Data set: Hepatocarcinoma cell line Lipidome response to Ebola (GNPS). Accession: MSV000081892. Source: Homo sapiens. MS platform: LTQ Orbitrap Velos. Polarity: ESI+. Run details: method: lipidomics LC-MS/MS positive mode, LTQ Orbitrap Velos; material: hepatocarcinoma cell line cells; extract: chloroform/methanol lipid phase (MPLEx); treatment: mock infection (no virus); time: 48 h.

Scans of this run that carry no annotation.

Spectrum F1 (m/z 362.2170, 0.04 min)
    Masse 97.0443 Int. 14
    Masse 99.1143 Int. 21
    Masse 101.0601 Int. 16
    Masse 109.1268 Int. 3
    Masse 111.1367 Int. 9
    Masse 113.1150 Int. 16
    Masse 115.0913 Int. 9
    Masse 123.0901 Int. 9
    Masse 137.1632 Int. 5
    Masse 141.1602 Int. 3
    Masse 157.0373 Int. 17
    Masse 181.0350 Int. 7
    Masse 215.1514 Int. 5
    Masse 232.1950 Int. 6
    Masse 247.1987 Int. 4
    Masse 271.1577 Int. 4
    Masse 295.1730 Int. 4
    Masse 299.2227 Int. 5
    Masse 327.2756 Int. 7
    Masse 343.3752 Int. 7
    Masse 344.3073 Int. 19
    Masse 345.2003 Int. 100

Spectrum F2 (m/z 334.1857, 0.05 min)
    Masse 95.1028 Int. 8
    Masse 97.1233 Int. 25
    Masse 99.1270 Int. 17
    Masse 101.1265 Int. 21
    Masse 113.1002 Int. 18
    Masse 115.0171 Int. 22
    Masse 123.0988 Int. 6
    Masse 124.9819 Int. 6
    Masse 131.1069 Int. 5
    Masse 139.1013 Int. 6
    Masse 149.1373 Int. 12
    Masse 155.1122 Int. 5
    Masse 157.1543 Int. 20
    Masse 167.1094 Int. 14
    Masse 169.1069 Int. 22
    Masse 171.1319 Int. 16
    Masse 225.2468 Int. 6
    Masse 257.1732 Int. 6
    Masse 274.1771 Int. 7
    Masse 299.1508 Int. 18
    Masse 316.3132 Int. 38
    Masse 317.1551 Int. 100

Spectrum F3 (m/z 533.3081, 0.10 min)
    Masse 137.1482 Int. 11
    Masse 255.0800 Int. 13
    Masse 303.3460 Int. 8
    Masse 327.3174 Int. 10
    Masse 343.2596 Int. 14
    Masse 401.3464 Int. 15
    Masse 403.2104 Int. 45
    Masse 413.2452 Int. 16
    Masse 419.3059 Int. 9
    Masse 459.2049 Int. 15
    Masse 471.4054 Int. 8
    Masse 473.3329 Int. 16
    Masse 475.3441 Int. 23
    Masse 487.1512 Int. 11
    Masse 489.3426 Int. 11
    Masse 497.2994 Int. 11
    Masse 498.3240 Int. 34
    Masse 515.3206 Int. 100
    Masse 516.3878 Int. 54
    Masse 521.8733 Int. 17
    Masse 524.8602 Int. 70
    Masse 533.3074 Int. 17

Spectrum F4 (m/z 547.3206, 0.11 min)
    Masse 211.0559 Int. 12
    Masse 269.0941 Int. 13
    Masse 271.3153 Int. 10
    Masse 311.1762 Int. 12
    Masse 345.2123 Int. 11
    Masse 357.2749 Int. 14
    Masse 417.2262 Int. 59
    Masse 427.2130 Int. 12
    Masse 449.1130 Int. 27
    Masse 456.3520 Int. 10
    Masse 459.3324 Int. 31
    Masse 469.5526 Int. 15
    Masse 471.3457 Int. 12
    Masse 487.2420 Int. 25
    Masse 488.6945 Int. 10
    Masse 489.5067 Int. 22
    Masse 501.4297 Int. 14
    Masse 511.5201 Int. 20
    Masse 512.2937 Int. 27
    Masse 528.4078 Int. 16
    Masse 529.2830 Int. 100
    Masse 530.3029 Int. 54

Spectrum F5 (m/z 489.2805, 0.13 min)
    Masse 122.8577 Int. 14
    Masse 213.1512 Int. 10
    Masse 255.2850 Int. 11
    Masse 283.2090 Int. 14
    Masse 285.2202 Int. 10
    Masse 357.1521 Int. 10
    Masse 359.3437 Int. 25
    Masse 369.2706 Int. 16
    Masse 385.2549 Int. 11
    Masse 401.3171 Int. 27
    Masse 412.2880 Int. 22
    Masse 415.3051 Int. 12
    Masse 431.2599 Int. 15
    Masse 443.2142 Int. 16
    Masse 445.2834 Int. 18
    Masse 453.4644 Int. 13
    Masse 454.3359 Int. 33
    Masse 470.7507 Int. 37
    Masse 471.3531 Int. 98
    Masse 472.3441 Int. 100
    Masse 477.8942 Int. 11
    Masse 480.8895 Int. 78

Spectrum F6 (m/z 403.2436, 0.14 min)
    Masse 123.0985 Int. 5
    Masse 197.0686 Int. 8
    Masse 213.1713 Int. 5
    Masse 255.1518 Int. 8
    Masse 271.0772 Int. 7
    Masse 275.2366 Int. 5
    Masse 283.1922 Int. 7
    Masse 291.1739 Int. 6
    Masse 303.1050 Int. 5
    Masse 305.1354 Int. 8
    Masse 326.2498 Int. 8
    Masse 329.1444 Int. 14
    Masse 339.3571 Int. 6
    Masse 343.3246 Int. 13
    Masse 345.2916 Int. 11
    Masse 357.2382 Int. 10
    Masse 359.1725 Int. 9
    Masse 367.3883 Int. 8
    Masse 368.3261 Int. 7
    Masse 375.2919 Int. 7
    Masse 385.1727 Int. 100
    Masse 386.3115 Int. 63

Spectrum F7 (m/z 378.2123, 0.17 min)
    Masse 85.0872 Int. 22
    Masse 97.1179 Int. 44
    Masse 99.0871 Int. 67
    Masse 101.0862 Int. 26
    Masse 109.1351 Int. 14
    Masse 111.1180 Int. 21
    Masse 113.0842 Int. 64
    Masse 115.0603 Int. 59
    Masse 123.1412 Int. 25
    Masse 139.0811 Int. 12
    Masse 141.1242 Int. 38
    Masse 142.1276 Int. 15
    Masse 155.0543 Int. 15
    Masse 157.1195 Int. 46
    Masse 171.1732 Int. 16
    Masse 213.2500 Int. 13
    Masse 231.1940 Int. 12
    Masse 248.2426 Int. 32
    Masse 343.1400 Int. 34
    Masse 359.4454 Int. 18
    Masse 360.2974 Int. 83
    Masse 361.2005 Int. 100

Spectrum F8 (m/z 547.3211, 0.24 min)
    Masse 123.1315 Int. 11
    Masse 237.2290 Int. 11
    Masse 271.2182 Int. 12
    Masse 311.3091 Int. 12
    Masse 329.2207 Int. 11
    Masse 357.2395 Int. 14
    Masse 374.2126 Int. 14
    Masse 417.2264 Int. 77
    Masse 427.2695 Int. 14
    Masse 443.3004 Int. 10
    Masse 449.2348 Int. 21
    Masse 459.3607 Int. 18
    Masse 470.1525 Int. 10
    Masse 471.4030 Int. 10
    Masse 487.2216 Int. 23
    Masse 489.3415 Int. 22
    Masse 501.3844 Int. 15
    Masse 511.2220 Int. 18
    Masse 512.3522 Int. 33
    Masse 529.1795 Int. 100
    Masse 530.2655 Int. 62
    Masse 536.3994 Int. 10

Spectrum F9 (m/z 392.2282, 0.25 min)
    Masse 111.1434 Int. 12
    Masse 113.0235 Int. 36
    Masse 115.1072 Int. 11
    Masse 123.1636 Int. 14
    Masse 127.1300 Int. 9
    Masse 131.0276 Int. 8
    Masse 141.1230 Int. 10
    Masse 155.1771 Int. 7
    Masse 157.1273 Int. 27
    Masse 169.1882 Int. 8
    Masse 171.1617 Int. 9
    Masse 262.2171 Int. 10
    Masse 329.3257 Int. 14
    Masse 332.3081 Int. 15
    Masse 334.2573 Int. 8
    Masse 341.2890 Int. 13
    Masse 346.3709 Int. 8
    Masse 356.7058 Int. 8
    Masse 357.3138 Int. 34
    Masse 373.2700 Int. 17
    Masse 374.3264 Int. 78
    Masse 375.2205 Int. 100

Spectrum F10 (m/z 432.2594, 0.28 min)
    Masse 113.1469 Int. 7
    Masse 141.1547 Int. 6
    Masse 167.2061 Int. 5
    Masse 275.1928 Int. 7
    Masse 302.1592 Int. 5
    Masse 303.2424 Int. 9
    Masse 319.1126 Int. 5
    Masse 331.2407 Int. 6
    Masse 345.2473 Int. 10
    Masse 356.2995 Int. 5
    Masse 357.2918 Int. 6
    Masse 373.3058 Int. 15
    Masse 375.2484 Int. 15
    Masse 382.2104 Int. 8
    Masse 387.0743 Int. 12
    Masse 389.3285 Int. 5
    Masse 391.2496 Int. 6
    Masse 397.2664 Int. 5
    Masse 398.2211 Int. 14
    Masse 414.3398 Int. 6
    Masse 415.2633 Int. 72
    Masse 416.3182 Int. 100

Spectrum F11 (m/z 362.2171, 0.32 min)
    Masse 97.0554 Int. 27
    Masse 99.0975 Int. 28
    Masse 101.1284 Int. 14
    Masse 111.1468 Int. 14
    Masse 113.0627 Int. 25
    Masse 123.1608 Int. 12
    Masse 131.1550 Int. 6
    Masse 141.1351 Int. 9
    Masse 153.1238 Int. 4
    Masse 157.0294 Int. 25
    Masse 171.1939 Int. 6
    Masse 181.1876 Int. 14
    Masse 215.1962 Int. 7
    Masse 271.2493 Int. 6
    Masse 285.0375 Int. 4
    Masse 295.2365 Int. 6
    Masse 302.2925 Int. 6
    Masse 311.1975 Int. 4
    Masse 327.2686 Int. 13
    Masse 343.1481 Int. 5
    Masse 344.4080 Int. 32
    Masse 345.2215 Int. 100

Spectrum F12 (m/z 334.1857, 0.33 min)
    Masse 97.0264 Int. 42
    Masse 99.0853 Int. 19
    Masse 101.0866 Int. 42
    Masse 109.1160 Int. 17
    Masse 111.0943 Int. 12
    Masse 113.1038 Int. 28
    Masse 123.1383 Int. 13
    Masse 131.0483 Int. 18
    Masse 139.1379 Int. 12
    Masse 141.1144 Int. 14
    Masse 149.0551 Int. 16
    Masse 155.0890 Int. 11
    Masse 157.1006 Int. 25
    Masse 169.1234 Int. 20
    Masse 171.1502 Int. 41
    Masse 185.2274 Int. 13
    Masse 204.1374 Int. 15
    Masse 257.2116 Int. 15
    Masse 298.2637 Int. 12
    Masse 299.1303 Int. 26
    Masse 316.1998 Int. 58
    Masse 317.1624 Int. 100

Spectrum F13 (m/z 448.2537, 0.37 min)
    Masse 97.0728 Int. 13
    Masse 99.0793 Int. 19
    Masse 109.0949 Int. 17
    Masse 111.1366 Int. 12
    Masse 113.1105 Int. 16
    Masse 115.1075 Int. 22
    Masse 123.0568 Int. 19
    Masse 125.1240 Int. 13
    Masse 137.1260 Int. 10
    Masse 140.9655 Int. 10
    Masse 157.0570 Int. 20
    Masse 169.1112 Int. 40
    Masse 318.2650 Int. 50
    Masse 371.3183 Int. 12
    Masse 381.2828 Int. 12
    Masse 385.1092 Int. 11
    Masse 397.2961 Int. 10
    Masse 412.7354 Int. 11
    Masse 413.3379 Int. 28
    Masse 429.3561 Int. 12
    Masse 430.3871 Int. 38
    Masse 431.2325 Int. 100

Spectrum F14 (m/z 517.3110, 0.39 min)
    Masse 123.1054 Int. 10
    Masse 181.1595 Int. 11
    Masse 211.1416 Int. 11
    Masse 255.1072 Int. 32
    Masse 268.9922 Int. 16
    Masse 285.0678 Int. 13
    Masse 313.2233 Int. 11
    Masse 327.2433 Int. 25
    Masse 329.2228 Int. 18
    Masse 383.1422 Int. 13
    Masse 385.3085 Int. 24
    Masse 387.3077 Int. 31
    Masse 397.1860 Int. 23
    Masse 419.1453 Int. 30
    Masse 429.2240 Int. 26
    Masse 441.4099 Int. 17
    Masse 443.2754 Int. 16
    Masse 457.3018 Int. 31
    Masse 459.2827 Int. 26
    Masse 482.3274 Int. 28
    Masse 499.2549 Int. 100
    Masse 500.3089 Int. 44

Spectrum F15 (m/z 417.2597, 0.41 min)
    Masse 123.1465 Int. 7
    Masse 197.1236 Int. 7
    Masse 213.1349 Int. 7
    Masse 226.2054 Int. 7
    Masse 227.2197 Int. 8
    Masse 255.1088 Int. 12
    Masse 257.2027 Int. 10
    Masse 285.1922 Int. 14
    Masse 287.2695 Int. 10
    Masse 297.2559 Int. 16
    Masse 319.2200 Int. 18
    Masse 329.2241 Int. 24
    Masse 341.2452 Int. 9
    Masse 357.2456 Int. 8
    Masse 359.2176 Int. 18
    Masse 372.3534 Int. 7
    Masse 375.3760 Int. 6
    Masse 381.3200 Int. 14
    Masse 382.1980 Int. 23
    Masse 389.3531 Int. 7
    Masse 399.2357 Int. 97
    Masse 400.1988 Int. 100

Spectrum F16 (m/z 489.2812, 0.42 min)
    Masse 123.0801 Int. 10
    Masse 211.1650 Int. 10
    Masse 255.1276 Int. 12
    Masse 315.2352 Int. 9
    Masse 319.1231 Int. 9
    Masse 357.2726 Int. 10
    Masse 359.1874 Int. 26
    Masse 369.2589 Int. 21
    Masse 391.2401 Int. 11
    Masse 401.2910 Int. 15
    Masse 412.2776 Int. 13
    Masse 413.3158 Int. 11
    Masse 427.4795 Int. 11
    Masse 429.2361 Int. 19
    Masse 431.4582 Int. 10
    Masse 443.3757 Int. 11
    Masse 454.2707 Int. 14
    Masse 471.2634 Int. 100
    Masse 472.3376 Int. 71
    Masse 477.9574 Int. 10
    Masse 480.1505 Int. 9
    Masse 480.8170 Int. 42

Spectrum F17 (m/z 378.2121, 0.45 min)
    Masse 97.0977 Int. 72
    Masse 99.1097 Int. 57
    Masse 101.1082 Int. 44
    Masse 109.0908 Int. 19
    Masse 113.1303 Int. 35
    Masse 115.1399 Int. 51
    Masse 123.1562 Int. 36
    Masse 130.9925 Int. 25
    Masse 137.1659 Int. 23
    Masse 142.1488 Int. 25
    Masse 155.1830 Int. 17
    Masse 157.1544 Int. 96
    Masse 159.1628 Int. 20
    Masse 191.1635 Int. 14
    Masse 231.1117 Int. 37
    Masse 248.2689 Int. 69
    Masse 257.0299 Int. 14
    Masse 290.1302 Int. 17
    Masse 343.3663 Int. 24
    Masse 360.2692 Int. 92
    Masse 361.2071 Int. 100
    Masse 363.3497 Int. 16

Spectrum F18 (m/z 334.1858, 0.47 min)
    Masse 99.1024 Int. 18
    Masse 109.1265 Int. 17
    Masse 113.1414 Int. 15
    Masse 115.1320 Int. 23
    Masse 123.1141 Int. 8
    Masse 125.0322 Int. 14
    Masse 141.1119 Int. 14
    Masse 149.1275 Int. 19
    Masse 155.1670 Int. 9
    Masse 167.2020 Int. 15
    Masse 169.0481 Int. 29
    Masse 171.1924 Int. 25
    Masse 184.9541 Int. 7
    Masse 187.1115 Int. 10
    Masse 204.1592 Int. 8
    Masse 241.2809 Int. 8
    Masse 274.2114 Int. 9
    Masse 289.2285 Int. 8
    Masse 292.2654 Int. 7
    Masse 299.1854 Int. 19
    Masse 316.1926 Int. 45
    Masse 317.1255 Int. 100

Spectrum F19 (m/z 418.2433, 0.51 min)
    Masse 93.8898 Int. 49
    Masse 97.0649 Int. 70
    Masse 111.0442 Int. 63
    Masse 113.0601 Int. 100
    Masse 123.0429 Int. 83
    Masse 123.0807 Int. 84
    Masse 144.8554 Int. 55
    Masse 167.1496 Int. 52
    Masse 190.1395 Int. 49
    Masse 196.7996 Int. 45
    Masse 240.0021 Int. 57
    Masse 307.2640 Int. 57
    Masse 359.1704 Int. 59
    Masse 401.1711 Int. 58

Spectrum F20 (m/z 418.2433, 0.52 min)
    Masse 123.0903 Int. 15
    Masse 243.2289 Int. 6
    Masse 271.2509 Int. 6
    Masse 299.2112 Int. 9
    Masse 303.2668 Int. 7
    Masse 307.2280 Int. 6
    Masse 319.1540 Int. 9
    Masse 321.1243 Int. 6
    Masse 331.3014 Int. 10
    Masse 340.7785 Int. 7
    Masse 342.2452 Int. 6
    Masse 343.2509 Int. 6
    Masse 357.2770 Int. 8
    Masse 359.0994 Int. 20
    Masse 361.2084 Int. 10
    Masse 373.2971 Int. 16
    Masse 375.4012 Int. 7
    Masse 383.4017 Int. 11
    Masse 384.3398 Int. 18
    Masse 391.3952 Int. 8
    Masse 401.3194 Int. 100
    Masse 402.2392 Int. 46

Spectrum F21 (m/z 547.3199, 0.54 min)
    Masse 223.1604 Int. 11
    Masse 269.0715 Int. 11
    Masse 283.1942 Int. 10
    Masse 303.2086 Int. 10
    Masse 389.0367 Int. 11
    Masse 417.2833 Int. 78
    Masse 427.3064 Int. 24
    Masse 443.3714 Int. 14
    Masse 449.1985 Int. 26
    Masse 459.3807 Int. 19
    Masse 471.3242 Int. 11
    Masse 472.3895 Int. 12
    Masse 473.3662 Int. 17
    Masse 487.3985 Int. 25
    Masse 489.3357 Int. 27
    Masse 494.3985 Int. 10
    Masse 503.4756 Int. 15
    Masse 511.3921 Int. 10
    Masse 512.3717 Int. 26
    Masse 528.6926 Int. 33
    Masse 529.3397 Int. 100
    Masse 530.4114 Int. 52

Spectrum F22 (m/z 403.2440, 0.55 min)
    Masse 137.1129 Int. 7
    Masse 245.0782 Int. 7
    Masse 255.1970 Int. 15
    Masse 271.0662 Int. 12
    Masse 283.2262 Int. 17
    Masse 285.0201 Int. 7
    Masse 305.2056 Int. 7
    Masse 315.2289 Int. 7
    Masse 326.2755 Int. 13
    Masse 329.2508 Int. 15
    Masse 339.1869 Int. 8
    Masse 343.2254 Int. 19
    Masse 345.2245 Int. 13
    Masse 357.0960 Int. 19
    Masse 359.2894 Int. 14
    Masse 361.2577 Int. 7
    Masse 366.4226 Int. 8
    Masse 367.3110 Int. 18
    Masse 368.3782 Int. 12
    Masse 375.2111 Int. 19
    Masse 385.2741 Int. 100
    Masse 386.2943 Int. 66

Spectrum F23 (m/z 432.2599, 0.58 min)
    Masse 113.0653 Int. 6
    Masse 114.1147 Int. 4
    Masse 123.0152 Int. 5
    Masse 195.1504 Int. 5
    Masse 233.1418 Int. 5
    Masse 275.1070 Int. 6
    Masse 285.3516 Int. 5
    Masse 303.1481 Int. 8
    Masse 318.3627 Int. 4
    Masse 321.1383 Int. 7
    Masse 335.0474 Int. 5
    Masse 345.1646 Int. 12
    Masse 359.1250 Int. 5
    Masse 371.2398 Int. 6
    Masse 373.2325 Int. 18
    Masse 375.3165 Int. 7
    Masse 382.1747 Int. 6
    Masse 387.3377 Int. 12
    Masse 389.2637 Int. 10
    Masse 398.2672 Int. 12
    Masse 415.3192 Int. 70
    Masse 416.2211 Int. 100

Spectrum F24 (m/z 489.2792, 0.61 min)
    Masse 255.1545 Int. 9
    Masse 269.1635 Int. 17
    Masse 271.1601 Int. 8
    Masse 299.2194 Int. 11
    Masse 301.1989 Int. 8
    Masse 344.2621 Int. 9
    Masse 357.2259 Int. 9
    Masse 359.2260 Int. 27
    Masse 369.1889 Int. 19
    Masse 391.1694 Int. 14
    Masse 401.2521 Int. 9
    Masse 412.2595 Int. 11
    Masse 415.3383 Int. 8
    Masse 429.3255 Int. 14
    Masse 431.4052 Int. 9
    Masse 445.2318 Int. 10
    Masse 453.3407 Int. 11
    Masse 454.3789 Int. 11
    Masse 470.5553 Int. 25
    Masse 471.3936 Int. 100
    Masse 472.2419 Int. 63
    Masse 480.9184 Int. 64

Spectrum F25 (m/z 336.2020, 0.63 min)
    Masse 99.1264 Int. 9
    Masse 101.0742 Int. 6
    Masse 111.0241 Int. 6
    Masse 113.0777 Int. 4
    Masse 123.1115 Int. 8
    Masse 137.0834 Int. 8
    Masse 139.1472 Int. 5
    Masse 149.0872 Int. 4
    Masse 164.1422 Int. 6
    Masse 204.2320 Int. 5
    Masse 218.2149 Int. 9
    Masse 222.1923 Int. 13
    Masse 248.3026 Int. 4
    Masse 258.0929 Int. 4
    Masse 267.3043 Int. 4
    Masse 276.2511 Int. 9
    Masse 285.2089 Int. 8
    Masse 294.2374 Int. 7
    Masse 301.1752 Int. 6
    Masse 308.2542 Int. 5
    Masse 318.2453 Int. 100
    Masse 319.2499 Int. 28

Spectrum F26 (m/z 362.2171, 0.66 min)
    Masse 97.1172 Int. 13
    Masse 99.0704 Int. 19
    Masse 109.1121 Int. 4
    Masse 111.0749 Int. 6
    Masse 113.1338 Int. 14
    Masse 115.0651 Int. 11
    Masse 123.0771 Int. 6
    Masse 141.1874 Int. 8
    Masse 157.0709 Int. 20
    Masse 168.8652 Int. 3
    Masse 182.9607 Int. 3
    Masse 215.2299 Int. 8
    Masse 232.0962 Int. 5
    Masse 285.1412 Int. 3
    Masse 295.1754 Int. 5
    Masse 299.2389 Int. 5
    Masse 302.1284 Int. 6
    Masse 311.2858 Int. 4
    Masse 327.3177 Int. 10
    Masse 344.3534 Int. 14
    Masse 345.1853 Int. 100
    Masse 347.4214 Int. 4

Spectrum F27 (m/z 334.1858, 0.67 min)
    Masse 101.0818 Int. 33
    Masse 109.1356 Int. 10
    Masse 111.0977 Int. 18
    Masse 113.1260 Int. 16
    Masse 123.1431 Int. 13
    Masse 124.9924 Int. 13
    Masse 127.0737 Int. 8
    Masse 131.0620 Int. 10
    Masse 149.0936 Int. 19
    Masse 153.1494 Int. 7
    Masse 157.1521 Int. 11
    Masse 163.2005 Int. 5
    Masse 167.1878 Int. 16
    Masse 169.2142 Int. 31
    Masse 171.1370 Int. 24
    Masse 177.1841 Int. 6
    Masse 241.2530 Int. 9
    Masse 257.1028 Int. 5
    Masse 273.2968 Int. 4
    Masse 274.1913 Int. 11
    Masse 299.3257 Int. 15
    Masse 317.2077 Int. 100

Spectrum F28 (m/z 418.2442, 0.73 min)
    Masse 100.0475 Int. 4
    Masse 237.0760 Int. 6
    Masse 249.1652 Int. 6
    Masse 255.2336 Int. 4
    Masse 289.0752 Int. 5
    Masse 291.2257 Int. 5
    Masse 299.1286 Int. 6
    Masse 305.2234 Int. 5
    Masse 319.2840 Int. 5
    Masse 321.1791 Int. 6
    Masse 331.2910 Int. 13
    Masse 342.1933 Int. 7
    Masse 344.0988 Int. 5
    Masse 359.2245 Int. 12
    Masse 361.2501 Int. 9
    Masse 363.3583 Int. 5
    Masse 373.2858 Int. 12
    Masse 375.3467 Int. 6
    Masse 383.3708 Int. 14
    Masse 384.2237 Int. 11
    Masse 401.2518 Int. 100
    Masse 402.1881 Int. 40

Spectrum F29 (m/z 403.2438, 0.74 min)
    Masse 123.0666 Int. 10
    Masse 195.1586 Int. 8
    Masse 197.2265 Int. 8
    Masse 255.1410 Int. 11
    Masse 271.2106 Int. 6
    Masse 283.2497 Int. 23
    Masse 305.2009 Int. 9
    Masse 325.2137 Int. 9
    Masse 326.2889 Int. 9
    Masse 329.3979 Int. 15
    Masse 339.3655 Int. 7
    Masse 343.2913 Int. 21
    Masse 345.2828 Int. 16
    Masse 357.2746 Int. 13
    Masse 359.3338 Int. 9
    Masse 361.3695 Int. 7
    Masse 367.2900 Int. 14
    Masse 368.3234 Int. 23
    Masse 375.3435 Int. 10
    Masse 384.6772 Int. 18
    Masse 385.4597 Int. 100
    Masse 386.2557 Int. 70

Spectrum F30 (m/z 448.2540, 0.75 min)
    Masse 97.0591 Int. 16
    Masse 99.0817 Int. 15
    Masse 101.0873 Int. 11
    Masse 109.0600 Int. 11
    Masse 111.0892 Int. 8
    Masse 113.0152 Int. 17
    Masse 115.1105 Int. 21
    Masse 123.0839 Int. 18
    Masse 125.0764 Int. 11
    Masse 137.0839 Int. 9
    Masse 141.1361 Int. 9
    Masse 143.0934 Int. 9
    Masse 157.1107 Int. 15
    Masse 169.1220 Int. 35
    Masse 204.1534 Int. 9
    Masse 318.1849 Int. 41
    Masse 371.2959 Int. 12
    Masse 381.2947 Int. 10
    Masse 413.2454 Int. 29
    Masse 429.3781 Int. 13
    Masse 430.4070 Int. 35
    Masse 431.2218 Int. 100
